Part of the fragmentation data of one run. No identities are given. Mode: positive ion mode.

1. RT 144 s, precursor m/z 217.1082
95.0831   130, 105.0332   358, 106.0437   72, 158.9743   116, 179.0122   97, 181.1088   122, 183.0912   70, 195.0524   380, 196.9906   145, 197.0144   248, 199.0783   105, 199.1311   66, 204.0535   118, 215.0123   228, 217.1051   999

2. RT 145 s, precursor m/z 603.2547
173.0042   64, 261.1108   345, 264.0730   63, 289.1449   57, 293.1593   64, 311.1950   71, 325.0536   58, 335.2003   71, 337.0728   62, 337.1084   168, 338.1378   54, 339.2300   78, 365.1370   999, 366.1357   212, 367.1403   80, 389.0427   79, 397.1186   61, 407.0247   58

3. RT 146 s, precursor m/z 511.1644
105.0339   24, 163.0755   24, 174.9455   26, 197.0465   24, 233.0060   57, 233.0436   148, 233.0795   999, 234.0761   105, 251.0856   22, 300.9879   26, 301.0746   215, 302.0785   69, 302.9961   27, 303.1577   31, 337.0790   48, 338.1055   44, 355.1886   26, 399.0801   25

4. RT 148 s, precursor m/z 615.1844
105.0345   38, 149.0651   36, 231.1054   37, 239.9897   23, 285.0721   27, 299.9268   27, 301.0723   203, 302.0687   50, 303.0924   31, 303.1463   23, 305.1773   24, 329.8269   30, 337.1057   999, 338.1104   370, 339.1133   84, 357.1889   22, 390.1575   26, 404.9567   22

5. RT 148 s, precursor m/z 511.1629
171.0498   78, 197.0102   83, 217.0748   145, 233.0244   64, 233.0765   999, 233.1282   87, 234.0810   164, 240.9335   53, 243.0826   72, 261.1069   90, 301.0717   397, 303.0189   58, 337.1024   209, 337.2020   73, 338.0957   97, 508.3264   84, 509.0063   42, 509.0736   75

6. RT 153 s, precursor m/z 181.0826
116.9463   240, 125.0545   192, 157.9324   288, 159.9751   389, 160.0016   53, 165.0967   250, 175.0208   259, 181.0825   999

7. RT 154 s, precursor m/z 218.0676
105.0335   999, 160.9841   253, 165.1271   148, 176.8557   175, 195.0603   52, 197.0065   209, 201.1409   183, 215.0060   489, 215.0309   270

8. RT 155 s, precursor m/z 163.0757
83.0526   653, 91.0313   761, 105.0344   999, 145.0179   257

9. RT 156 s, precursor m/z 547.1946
133.9707   17, 233.0792   126, 234.0781   24, 337.1042   999, 338.1085   211, 339.1079   45, 365.1111   10

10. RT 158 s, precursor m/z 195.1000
87.0456   170, 136.0021   110, 143.9682   140, 195.0979   999

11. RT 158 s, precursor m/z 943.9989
192.8788   55, 326.9726   68, 337.0632   79, 337.1581   65, 480.9341   45, 484.9401   61, 509.8611   46, 529.0483   50, 559.9925   61, 609.3091   58, 621.9332   49, 626.0417   74, 657.9649   82, 663.3754   95, 678.3477   56, 691.1774   43, 937.4101   33, 943.9948   999

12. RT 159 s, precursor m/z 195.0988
128.9793   39, 195.0951   999

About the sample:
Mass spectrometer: maXis
Study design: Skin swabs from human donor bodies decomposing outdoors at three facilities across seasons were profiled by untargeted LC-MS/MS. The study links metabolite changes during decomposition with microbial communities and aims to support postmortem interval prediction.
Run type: blank
Method: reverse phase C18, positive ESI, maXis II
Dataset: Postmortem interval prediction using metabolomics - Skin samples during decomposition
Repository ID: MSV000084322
